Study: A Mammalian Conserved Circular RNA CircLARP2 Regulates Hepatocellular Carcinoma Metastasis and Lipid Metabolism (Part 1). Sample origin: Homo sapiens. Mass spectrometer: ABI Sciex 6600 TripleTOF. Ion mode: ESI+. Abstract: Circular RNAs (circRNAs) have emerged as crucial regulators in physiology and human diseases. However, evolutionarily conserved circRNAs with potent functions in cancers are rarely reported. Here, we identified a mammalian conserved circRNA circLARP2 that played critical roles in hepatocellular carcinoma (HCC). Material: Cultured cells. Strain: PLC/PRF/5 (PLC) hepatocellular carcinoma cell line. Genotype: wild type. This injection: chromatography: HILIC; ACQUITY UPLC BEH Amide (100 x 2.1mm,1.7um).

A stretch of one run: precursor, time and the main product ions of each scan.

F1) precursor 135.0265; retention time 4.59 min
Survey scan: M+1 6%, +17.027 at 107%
{"peakList": [[46.973,100],[48.988,100],[58.069,100],[59.071,100],[60.989,100],[73.996,100],[89.016,100],[102.092,100]]}

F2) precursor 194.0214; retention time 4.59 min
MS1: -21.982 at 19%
{"peakList": [[40.961,100],[45.047,100],[88.075,100],[107.044,100],[135.043,100]]}

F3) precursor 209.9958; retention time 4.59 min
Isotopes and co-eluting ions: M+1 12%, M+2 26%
{"peakList": [[40.960,100],[83.973,100]]}

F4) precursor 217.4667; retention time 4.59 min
{"peakList": [[85.022,100],[85.030,100]]}

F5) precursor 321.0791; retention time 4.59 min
{"peakList": [[61.014,50],[104.045,50],[104.106,50],[128.028,50],[143.995,50],[146.002,50],[172.025,100],[190.011,50],[196.035,50],[199.069,50],[228.046,50],[243.064,50],[255.054,50],[273.068,50]]}

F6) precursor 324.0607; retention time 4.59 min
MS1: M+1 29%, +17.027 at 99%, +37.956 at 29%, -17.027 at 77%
{"peakList": [[98.975,18],[113.032,100],[136.044,9],[164.990,9],[179.049,9],[194.994,18],[195.025,9],[307.037,18]]}

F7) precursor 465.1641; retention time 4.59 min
{"peakList": [[209.987,5],[226.052,5],[226.077,10],[244.083,100],[343.989,5]]}

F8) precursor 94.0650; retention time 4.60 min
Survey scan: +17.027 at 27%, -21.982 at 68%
{"peakList": [[41.035,50],[79.044,100]]}

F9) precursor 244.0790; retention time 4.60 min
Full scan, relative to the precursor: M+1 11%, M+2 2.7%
{"peakList": [[90.053,25],[118.084,100],[143.032,50],[226.069,50],[244.081,50]]}

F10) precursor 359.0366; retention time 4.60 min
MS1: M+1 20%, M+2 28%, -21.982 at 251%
{"peakList": [[86.096,25],[181.949,25],[223.070,25],[227.987,25],[228.135,25],[240.102,75],[342.090,25],[359.038,100]]}

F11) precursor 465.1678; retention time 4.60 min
{"peakList": [[209.991,4],[226.069,4],[244.075,100],[465.175,4]]}

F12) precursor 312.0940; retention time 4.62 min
{"peakList": [[72.083,100],[85.035,50],[88.035,50],[107.054,50],[131.040,50],[131.995,50],[134.023,100],[177.018,50]]}
